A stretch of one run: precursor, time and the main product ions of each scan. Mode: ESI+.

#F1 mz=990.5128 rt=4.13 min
129.102:53.5;169.096:17.0;169.132:14.0;172.105:17.6;187.111:15.1;209.099:16.9;211.145:15.4;215.101:100.0;240.098:20.3;255.143:17.7;282.179:18.8;283.136:64.7;300.160:33.1;314.143:16.5;328.186:28.7;354.171:14.2;383.203:13.4;411.195:93.1;412.192:14.7;441.244:16.5;607.316:13.9;610.322:19.5;738.379:34.4;739.374:17.9;760.887:13.7;761.379:15.6;904.454:15.1;908.471:20.5;908.720:67.9;908.969:71.9;909.231:32.0;909.468:24.7;909.713:16.9;951.453:15.7;952.458:14.0;990.507:59.0

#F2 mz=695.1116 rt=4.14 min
129.101:14.5;130.103:4.6;141.101:4.0;145.060:4.7;173.128:4.0;175.116:13.3;187.141:12.3;199.071:7.4;200.102:5.9;201.122:100.0;202.127:5.5;213.083:11.7;215.143:3.8;228.095:5.5;228.133:4.6;229.118:12.2;243.133:8.3;244.131:8.2;246.104:9.7;246.154:3.7;254.144:5.0;312.154:9.2;314.169:4.7;316.147:5.2;341.178:19.0;347.166:4.3;374.247:8.5;431.214:4.4;436.255:3.9;489.271:7.4;531.215:3.9;541.318:4.0;582.365:4.4;618.314:8.8;621.000:6.3;621.336:4.5

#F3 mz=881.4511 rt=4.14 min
120.081:55.5;133.040:10.4;150.058:16.2;165.100:10.0;173.126:100.0;183.147:25.4;201.120:89.5;211.142:26.6;213.079:12.1;215.102:14.7;247.122:11.2;254.148:12.8;260.105:40.8;261.088:53.4;272.159:40.7;276.134:21.9;278.116:43.6;294.183:28.6;310.173:9.8;312.188:28.7;313.194:10.8;347.168:13.1;354.187:10.5;408.160:17.1;411.200:13.7;411.261:16.1;425.173:14.4;468.275:11.3;482.272:10.1;568.352:13.2;587.971:11.5;741.050:10.8;742.044:10.5;791.069:9.5;878.939:9.6;879.448:20.3

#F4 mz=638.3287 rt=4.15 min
113.066:4.6;129.103:20.8;130.083:5.7;130.105:5.1;141.101:11.0;145.058:6.8;156.100:6.4;157.095:6.7;183.108:5.7;185.090:6.7;187.142:7.1;200.100:6.6;201.122:100.0;202.124:15.0;209.091:5.0;217.078:7.0;218.112:6.7;226.153:6.3;228.095:17.5;229.116:8.8;243.133:10.8;244.125:7.4;246.109:17.4;257.143:4.9;262.138:9.9;312.152:7.1;313.184:8.0;330.168:5.7;341.181:12.5;342.182:5.9;373.172:6.8;391.185:5.7;436.253:8.9;454.267:5.3;504.264:4.9;583.314:4.6

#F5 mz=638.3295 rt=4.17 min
86.097:3.5;129.102:16.5;130.087:3.1;141.101:5.2;145.060:3.5;147.112:3.9;156.101:7.7;159.075:3.0;173.126:6.1;183.111:5.6;185.092:4.0;187.142:8.2;199.069:4.3;200.103:6.3;201.122:100.0;202.126:8.5;213.087:3.4;215.137:8.6;217.083:4.7;218.116:3.4;226.118:6.2;228.098:9.9;229.116:10.3;242.183:3.1;243.131:7.4;244.130:8.4;246.106:13.6;262.138:11.3;312.154:5.4;313.186:5.8;341.180:15.6;373.169:5.7;391.181:5.3;436.254:3.8;454.264:8.4;470.224:3.5

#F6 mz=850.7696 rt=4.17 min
86.096:3.6;129.103:7.1;147.113:4.1;173.130:3.3;183.110:4.7;200.102:3.0;201.123:100.0;202.123:7.4;215.139:5.3;217.078:3.0;228.091:3.8;229.117:24.8;243.130:6.8;244.129:5.8;246.106:9.0;262.139:9.9;312.156:6.0;330.167:4.9;341.180:12.0;355.164:4.9;373.173:4.1;385.211:3.0;391.184:4.1;446.223:3.6;452.212:3.1;454.264:4.0;456.207:5.9;474.215:7.1;539.240:3.3;711.396:3.1;776.376:3.2;817.424:7.6;817.918:8.3;818.429:5.6;844.770:2.8;850.770:34.8

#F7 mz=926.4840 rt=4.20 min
129.099:6.8;173.132:6.6;175.124:8.2;187.149:6.5;200.098:5.7;201.121:58.0;202.124:6.1;215.133:9.5;228.100:13.6;229.118:36.0;243.132:8.0;246.104:6.4;257.153:7.6;316.153:12.7;341.180:14.7;342.186:6.7;343.148:5.9;375.254:7.4;416.723:5.9;454.265:10.9;457.216:7.0;474.216:9.3;569.288:14.3;587.301:6.7;698.341:7.0;760.908:7.2;785.368:6.2;824.949:9.2;850.105:6.5;850.456:7.4;882.471:5.9;920.824:10.5;922.008:18.0;923.012:43.8;924.021:8.3;926.487:100.0

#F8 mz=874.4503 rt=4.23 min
129.101:15.6;173.127:4.5;187.142:4.1;201.123:100.0;202.126:9.2;215.140:5.1;218.148:11.5;226.116:3.4;228.097:6.8;229.117:32.7;243.132:5.9;244.128:8.0;246.107:13.4;312.154:6.6;316.149:9.0;330.167:4.5;333.176:7.6;341.181:16.1;355.161:6.0;373.170:3.5;428.211:3.5;446.223:4.5;454.265:4.9;456.210:7.9;462.221:5.3;470.224:4.8;474.217:9.2;569.292:4.1;798.075:4.2;798.413:5.8;852.947:10.3;853.450:11.9;853.948:6.4;868.448:3.6;868.781:3.4;874.451:54.2

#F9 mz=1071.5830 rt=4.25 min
138.057:35.0;159.092:77.3;287.098:31.1;316.127:34.1;366.133:28.0;372.188:26.1;400.182:49.0;413.253:28.7;414.259:25.6;512.203:54.7;514.310:27.6;543.311:30.0;544.238:28.2;579.302:26.1;657.319:30.4;660.325:35.5;680.272:33.7;715.299:54.5;793.371:42.0;810.369:44.4;811.367:49.4;827.373:27.8;828.385:100.0;829.365:38.5;829.405:26.1;846.408:42.7;847.388:34.4;913.478:38.5;923.463:31.7;924.474:39.6;925.463:30.0;941.492:30.0;942.482:40.9;1054.545:37.6;1056.544:32.1;1071.591:96.9

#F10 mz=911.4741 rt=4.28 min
157.059:20.4;159.090:42.0;172.070:25.1;175.071:23.8;200.138:29.8;228.096:38.5;228.132:22.3;245.185:54.6;246.107:20.9;285.155:23.7;286.115:35.4;347.156:22.2;399.199:28.5;415.157:19.4;430.190:23.1;513.263:17.9;528.239:24.2;530.295:35.1;601.233:18.1;642.308:18.3;659.332:38.4;714.325:24.4;732.373:21.9;751.374:27.1;780.885:18.3;789.386:34.8;789.893:32.3;837.418:27.5;845.415:43.1;845.930:76.0;846.430:100.0;846.931:42.9;864.457:27.8;902.965:28.4;903.476:26.6;911.480:49.2

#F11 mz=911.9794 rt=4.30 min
157.059:23.1;159.089:31.8;172.073:33.9;175.071:32.2;200.137:39.2;226.081:22.6;228.096:55.6;228.129:20.2;245.184:80.1;246.107:28.6;285.155:31.1;286.114:45.6;347.155:30.5;398.133:21.7;399.199:24.9;415.160:25.4;430.188:25.9;513.270:21.5;530.295:25.1;601.240:19.5;659.331:43.9;723.371:21.1;751.373:35.5;789.385:23.6;828.398:20.7;837.920:24.6;845.413:58.1;845.928:61.4;846.425:100.0;846.925:44.9;847.411:25.9;864.455:37.5;865.458:21.0;902.970:30.3;903.465:28.3;911.983:59.1

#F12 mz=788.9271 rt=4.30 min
86.098:15.5;87.056:15.4;130.064:20.3;159.092:58.3;172.068:14.8;175.108:26.2;185.088:19.9;203.104:21.1;240.133:14.8;245.184:40.6;285.152:14.8;286.118:14.4;397.141:16.8;399.199:23.7;486.299:25.8;506.272:32.3;507.274:30.9;513.270:15.7;591.357:17.2;609.812:24.4;619.348:28.7;635.810:18.0;644.844:24.9;658.324:22.7;658.829:16.7;666.837:30.3;667.332:22.5;667.847:14.9;704.437:16.6;723.381:45.8;723.882:58.6;724.379:24.2;732.438:100.0;733.449:39.0;780.409:17.8;780.913:19.7

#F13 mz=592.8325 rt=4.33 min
84.081:19.3;104.108:12.9;110.072:27.3;129.101:61.7;136.078:17.5;157.114:11.3;173.129:11.0;183.149:100.0;184.073:11.9;187.066:10.6;207.112:12.9;209.097:15.4;211.143:50.1;212.147:21.6;217.134:24.8;218.141:10.0;222.158:10.9;226.117:12.3;226.155:56.9;249.157:18.9;254.153:16.1;257.193:13.1;261.152:34.9;266.156:11.2;270.191:10.1;282.179:43.3;341.177:23.3;354.247:25.6;357.182:16.2;389.244:11.9;401.231:19.3;417.247:12.3;445.239:13.0;454.227:12.3;486.303:45.8;558.328:11.1

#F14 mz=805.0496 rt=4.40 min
110.069:11.7;120.079:36.9;136.075:19.8;171.113:36.8;178.131:16.1;181.094:8.9;185.090:10.3;195.091:18.3;199.105:66.8;203.107:16.5;217.143:7.7;221.110:18.7;222.115:7.3;224.110:16.5;227.106:7.3;245.126:9.2;252.112:11.7;259.118:8.8;282.147:29.2;283.149:9.4;300.155:43.7;318.166:100.0;319.172:14.6;320.170:9.0;337.197:46.7;365.194:24.0;367.182:9.3;381.156:7.6;422.213:23.4;465.230:12.1;493.248:11.5;622.306:9.6;644.657:9.1;756.352:13.2;787.933:8.2;792.699:7.7

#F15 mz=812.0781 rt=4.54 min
120.080:60.9;129.100:21.9;158.089:19.5;175.117:25.3;229.132:16.1;243.130:16.1;254.126:35.4;263.102:30.6;271.150:32.3;277.119:31.2;286.148:28.8;303.176:26.4;343.173:32.1;356.238:17.7;360.196:91.4;361.204:17.8;362.198:19.2;384.233:83.3;385.236:17.4;390.200:20.1;473.286:49.1;520.745:16.5;540.737:19.3;549.250:100.0;549.751:60.4;576.282:18.2;586.369:60.8;587.369:19.9;590.274:23.6;610.323:31.6;697.364:17.2;715.406:76.8;716.410:21.0;721.324:28.2;729.826:26.1;730.336:14.9

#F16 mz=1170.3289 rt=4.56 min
120.080:23.0;155.083:13.4;195.109:9.3;252.132:70.1;253.130:9.1;371.207:87.0;372.206:27.4;388.186:13.1;399.202:75.8;400.203:21.8;406.207:16.8;420.218:10.8;503.262:9.5;553.277:19.2;559.322:17.1;567.293:20.4;622.328:22.2;650.326:40.3;651.314:100.0;652.315:35.8;779.369:31.4;786.378:22.5;787.387:15.9;804.401:40.1;805.412:11.5;818.417:68.3;819.421:33.7;820.427:14.2;926.455:11.8;972.490:38.5;973.501:14.2;1051.508:37.5;1052.013:47.7;1052.504:28.3;1053.014:14.1;1069.542:11.5

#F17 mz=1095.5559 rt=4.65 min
185.165:47.9;213.158:49.6;217.135:24.2;245.132:31.7;279.170:40.6;284.137:35.4;344.196:20.7;410.210:29.1;412.197:100.0;413.202:37.4;483.239:20.6;483.262:21.9;509.283:19.8;511.267:61.6;512.264:22.0;557.307:23.8;582.306:19.7;642.313:29.6;643.314:22.9;755.393:25.7;840.920:32.3;841.427:39.7;890.455:70.6;890.961:37.3;891.471:27.2;891.951:21.9;920.466:64.8;921.472:34.7;955.977:51.0;956.475:54.7;956.978:42.1;957.474:25.1;991.505:34.9;1012.518:26.1;1013.018:40.9;1095.560:87.6

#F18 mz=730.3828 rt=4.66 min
86.098:27.1;104.052:10.4;120.080:42.4;130.060:15.9;159.090:24.9;166.086:57.0;185.163:100.0;186.169:14.9;187.088:11.2;213.158:51.1;214.164:20.1;217.136:49.0;228.132:11.0;231.114:12.8;256.142:22.7;279.168:42.4;284.137:32.4;285.139:13.9;301.169:30.9;315.146:10.0;344.203:10.0;355.172:12.2;359.132:11.3;370.246:10.4;384.203:14.6;412.200:62.9;413.202:18.8;470.173:10.7;483.232:13.5;483.275:10.1;488.180:11.6;560.945:11.9;561.283:15.4;635.319:17.8;683.856:12.2;684.352:11.2

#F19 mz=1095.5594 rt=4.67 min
86.099:15.2;185.163:64.1;213.160:35.1;217.136:49.1;245.131:43.0;256.142:40.3;279.169:49.6;284.138:38.0;301.158:25.8;342.199:21.3;344.195:18.2;370.236:17.1;410.204:42.4;412.195:100.0;413.202:34.4;445.231:17.4;509.274:15.4;511.262:64.3;557.303:17.2;559.216:15.5;637.334:17.5;642.309:34.8;840.924:34.8;841.423:36.6;841.935:23.6;890.453:40.8;890.963:59.1;891.459:19.6;920.467:70.7;921.480:26.9;955.973:49.8;956.481:19.0;991.508:28.4;1012.520:26.3;1013.014:29.4;1095.564:66.7

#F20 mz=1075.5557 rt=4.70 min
169.096:11.1;195.117:9.5;252.133:42.1;300.195:14.7;371.203:34.4;372.206:16.7;388.187:9.5;397.242:51.9;398.243:18.9;399.201:48.2;406.207:9.1;458.240:10.9;485.238:13.9;535.790:8.9;552.312:9.0;553.273:11.6;567.291:14.6;614.340:9.0;622.333:10.8;648.373:100.0;649.370:29.6;650.328:23.2;650.382:13.5;758.395:9.8;786.376:12.2;786.412:12.6;790.433:10.4;804.403:13.5;805.415:16.5;806.420:11.3;818.419:48.9;819.413:20.8;915.480:12.5;972.487:20.9;973.487:9.1;1070.530:15.1

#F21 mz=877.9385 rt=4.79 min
120.082:16.3;130.064:31.6;159.091:100.0;173.125:24.2;187.085:15.4;199.108:17.1;201.123:34.2;219.131:64.4;227.102:43.5;229.117:55.2;246.123:15.2;274.119:45.2;300.155:25.6;328.144:17.1;340.191:26.3;376.186:30.9;392.143:20.7;405.215:14.2;409.207:12.4;419.223:11.0;427.210:23.8;474.236:14.1;491.215:29.6;505.225:10.9;528.255:24.9;576.264:16.1;576.297:20.5;604.300:14.6;613.298:12.4;675.337:35.6;677.336:12.1;700.348:12.6;822.399:16.5;823.398:11.6;831.421:47.9;832.435:21.7

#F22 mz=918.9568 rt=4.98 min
99.094:18.7;120.081:28.8;136.075:87.1;136.098:19.1;157.133:90.4;185.128:100.0;197.131:30.7;201.127:25.4;207.110:40.4;209.108:27.8;217.118:51.3;226.158:23.6;229.118:30.2;235.104:20.9;254.154:34.0;261.151:18.5;272.163:48.4;293.132:23.4;300.113:26.0;391.229:17.6;398.163:17.2;401.218:29.4;431.273:20.7;544.254:18.7;547.281:30.5;676.329:29.0;709.353:31.2;710.340:21.4;711.352:17.0;759.897:20.9;763.356:36.5;790.001:21.9;864.399:42.1;865.408:20.6;889.869:17.3;897.483:19.5

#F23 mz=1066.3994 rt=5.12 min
103.056:11.0;120.081:100.0;129.101:18.1;136.073:15.8;138.055:12.5;169.096:20.8;186.076:15.4;200.141:12.4;201.124:11.5;204.086:18.2;213.085:16.7;234.124:13.7;240.133:12.0;246.091:11.3;258.143:65.6;259.144:12.0;270.106:10.2;290.087:17.7;297.188:13.3;308.103:10.1;366.139:18.2;367.122:12.0;385.134:27.5;426.235:33.4;427.236:10.8;440.172:26.6;498.172:11.2;516.178:11.9;554.337:15.8;644.225:15.9;683.371:17.6;812.419:35.4;813.419:18.1;925.504:11.3;1039.550:22.2;1040.542:16.2

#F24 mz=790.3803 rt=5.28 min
99.042:2.7;105.070:99.3;105.129:2.7;106.072:2.9;111.042:3.6;119.048:2.4;121.064:59.8;122.068:5.0;129.055:18.8;130.054:3.2;147.065:24.5;148.064:2.1;267.121:39.1;268.126:6.3;269.128:3.3;281.100:5.5;369.169:2.4;387.179:100.0;388.183:24.4;389.183:6.8;409.161:46.9;410.176:3.3

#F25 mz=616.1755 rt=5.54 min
498.147:2.0;543.148:1.2;555.166:1.6;556.169:1.3;557.162:34.3;558.166:12.3;559.169:2.8;614.179:5.8;616.176:100.0

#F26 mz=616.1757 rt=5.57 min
498.148:3.0;543.147:1.3;555.167:3.1;556.169:1.3;557.163:47.6;558.166:16.1;559.169:3.1;614.180:6.1;616.176:100.0

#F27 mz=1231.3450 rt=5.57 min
186.076:2.2;204.084:3.2;498.145:4.5;569.186:2.5;571.178:19.6;572.178:8.5;597.156:2.2;598.165:3.4;613.177:8.3;614.178:4.1;615.168:100.0;616.172:56.6;617.176:14.0;1213.344:3.3;1229.354:6.1;1231.345:57.4

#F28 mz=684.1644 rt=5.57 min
101.058:3.2;215.142:3.7;256.957:4.3;341.182:3.4;498.151:10.2;519.143:4.9;521.140:99.4;521.271:3.5;522.141:27.2;523.139:7.1;535.156:5.5;536.153:4.5;539.147:29.1;540.157:3.7;551.181:3.8;579.136:12.6;580.140:4.0;581.139:3.3;582.170:6.0;592.171:3.9;593.167:4.4;594.169:62.5;595.169:20.0;612.185:13.9;613.183:6.5;626.158:11.2;627.180:3.9;627.300:3.2;638.162:20.6;639.162:15.6;644.174:7.9;654.172:9.6;655.167:3.0;656.169:100.0;657.168:48.2;658.174:10.4

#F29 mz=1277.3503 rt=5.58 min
138.058:2.3;498.150:5.7;556.153:2.5;571.179:16.4;572.180:11.0;597.157:3.2;613.173:8.9;614.170:3.7;615.169:100.0;616.173:43.6;617.176:14.8;1213.319:2.1;1229.361:4.4;1230.354:4.9;1231.345:61.2;1232.346:34.4;1233.352:20.8;1234.348:3.6

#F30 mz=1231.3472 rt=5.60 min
138.057:2.0;211.149:2.0;228.134:3.3;366.142:2.5;498.144:3.4;499.171:2.5;569.169:2.8;571.175:24.1;572.178:11.0;597.152:2.7;598.151:3.6;613.173:5.7;614.176:2.2;615.168:100.0;616.173:54.6;617.172:13.0;618.166:3.2;670.380:3.0;1213.317:3.9;1229.342:5.3;1231.345:49.8

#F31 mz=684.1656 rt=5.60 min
112.089:5.7;157.133:4.5;201.121:7.2;218.152:4.8;271.173:5.1;308.173:6.7;486.849:5.1;498.152:16.9;499.150:7.7;521.139:84.0;522.142:27.4;523.146:8.1;528.890:5.1;535.143:7.0;539.149:28.3;540.152:10.8;548.198:5.0;550.191:5.8;579.154:9.5;593.162:9.9;594.172:69.3;595.169:22.4;596.185:5.0;612.180:25.6;613.167:4.9;616.170:5.1;638.157:21.0;639.168:12.3;644.178:4.9;654.173:8.0;655.171:5.4;656.168:100.0;657.169:34.7;658.175:7.2;659.166:4.5;675.192:4.6

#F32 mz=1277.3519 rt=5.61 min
138.053:5.4;168.069:3.3;243.111:3.3;258.142:3.9;290.084:6.7;342.124:3.3;366.137:7.0;409.166:3.2;426.233:4.8;474.265:3.4;499.156:4.1;542.129:4.7;561.154:3.6;564.296:3.7;567.200:3.4;571.181:21.2;572.189:7.9;597.153:8.5;613.173:11.7;614.175:6.5;615.169:100.0;616.173:75.6;617.177:16.7;618.183:7.3;630.401:3.5;670.360:3.6;704.344:5.4;1084.114:3.5;1129.906:4.1;1229.358:7.9;1230.363:6.7;1231.343:75.2;1232.349:55.7;1233.350:21.1;1234.359:4.3;1246.220:3.8

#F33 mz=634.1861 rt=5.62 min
245.088:2.5;337.101:2.3;436.904:2.9;498.147:3.4;555.157:2.4;556.165:2.9;557.157:15.5;558.169:6.8;568.071:2.1;573.182:2.1;588.551:2.1;614.182:13.9;615.175:2.7;616.059:2.4;616.179:100.0;617.176:32.1;617.346:2.2;618.187:7.5;634.178:3.0

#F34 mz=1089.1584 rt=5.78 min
104.053:13.7;120.080:89.1;129.100:26.3;169.095:12.9;173.127:29.1;183.075:13.0;201.126:16.5;213.086:33.0;216.097:18.4;228.134:14.1;230.112:15.7;240.136:17.8;258.145:100.0;259.147:19.7;262.113:13.0;267.147:13.0;270.108:24.6;329.181:16.0;355.126:21.7;359.179:18.6;367.124:14.7;385.136:18.0;426.234:33.0;549.193:31.7;554.333:27.6;567.201:94.9;568.210:30.2;683.373:23.6;698.250:21.6;699.245:14.0;812.419:48.6;813.420:16.2;895.330:14.2;913.334:16.3;925.487:13.2;1039.550:20.8

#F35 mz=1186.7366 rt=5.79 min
132.072:16.7;173.129:14.6;228.132:13.9;240.134:18.8;243.106:36.4;272.161:13.9;361.182:72.9;372.150:26.5;464.689:13.9;465.187:19.0;473.695:19.7;474.266:56.9;475.265:18.3;499.286:13.6;509.213:60.7;509.712:39.2;565.747:36.4;566.252:21.1;566.749:15.3;587.346:48.5;602.203:21.8;622.295:19.2;688.400:100.0;689.401:30.8;741.862:29.5;742.365:14.5;801.481:85.0;802.483:33.4;815.280:18.1;914.568:21.6;915.571:15.3;946.389:14.8;1000.405:18.5;1017.417:39.6;1130.495:18.9;1157.662:14.1

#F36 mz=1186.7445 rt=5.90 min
132.074:22.7;173.126:18.4;201.126:49.9;226.085:16.5;228.133:17.9;240.131:22.9;241.137:14.9;243.106:44.7;258.138:14.9;275.164:18.8;344.153:26.1;361.180:48.4;362.182:14.0;372.150:28.4;464.688:30.9;474.265:77.9;482.262:14.5;492.197:17.4;499.284:21.4;509.214:44.4;565.749:51.3;566.257:19.4;587.350:51.7;622.295:18.7;650.819:17.4;688.395:100.0;689.403:34.3;741.852:25.9;742.353:26.1;742.860:19.4;801.477:55.1;802.484:17.4;815.287:16.0;914.568:20.8;1017.427:23.7;1130.512:20.6

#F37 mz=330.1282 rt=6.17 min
77.035:4.1;93.072:6.2;95.087:8.3;98.972:4.1;119.086:3.9;136.932:30.2;136.968:4.2;145.099:7.3;146.104:4.7;149.059:16.8;154.939:25.0;156.957:4.7;161.139:4.7;172.951:25.2;177.006:6.3;179.946:3.8;190.961:100.0;192.956:12.6;195.012:4.6;208.964:11.0;210.968:12.3;211.019:4.3;228.977:27.5;230.981:4.7;237.028:7.6;240.983:5.0;246.990:21.2;247.200:4.2;251.093:4.4;251.999:3.8;255.040:8.0;277.107:4.0;280.975:4.2;283.118:3.9;302.044:4.4;316.991:7.7

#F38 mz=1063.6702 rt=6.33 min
104.107:15.7;184.072:39.0;483.247:4.9;502.328:5.4;520.338:100.0;521.341:25.4;522.344:4.4;526.327:4.7;542.320:11.0;543.324:3.7;544.338:93.4;545.341:25.1;546.344:4.7;1063.669:29.6

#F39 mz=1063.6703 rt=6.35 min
104.107:33.8;105.111:2.9;184.072:47.1;185.076:2.4;483.246:33.1;484.251:7.9;485.250:2.0;502.328:4.9;520.338:100.0;521.342:25.9;522.341:4.1;526.326:4.7;542.319:68.2;543.324:24.7;544.338:91.4;545.341:21.1;546.342:4.5;1061.652:8.1;1063.670:18.7

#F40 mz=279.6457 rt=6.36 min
81.098:9.1;91.055:12.8;93.076:6.0;98.982:7.6;104.105:21.5;105.128:8.5;112.993:23.6;118.919:11.7;121.108:6.9;124.999:32.0;131.001:8.9;136.928:16.7;149.012:23.8;154.942:14.5;162.945:26.7;166.061:6.9;167.021:14.8;172.951:8.0;173.058:7.1;179.015:5.8;180.955:14.2;184.073:100.0;190.959:33.8;192.954:7.7;198.966:17.1;202.869:6.8;210.968:7.1;216.978:41.1;219.972:7.2;228.015:7.8;228.982:10.9;234.991:9.2;240.100:13.4;244.026:6.1;246.987:6.1;250.106:6.6

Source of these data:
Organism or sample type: Mus musculus
Acquired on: impact
Study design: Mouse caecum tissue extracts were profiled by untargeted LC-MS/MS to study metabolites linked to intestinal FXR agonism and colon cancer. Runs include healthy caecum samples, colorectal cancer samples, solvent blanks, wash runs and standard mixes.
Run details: material: caecum tissue; method: C18 RP-UHPLC, Bruker Maxis Impact, positive ESI; health: colorectal cancer; extract: methanol-water (1:1)
Study: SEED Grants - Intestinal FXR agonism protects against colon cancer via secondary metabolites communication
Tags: SEED Grants, Mouse, GNPS, Metabolomics
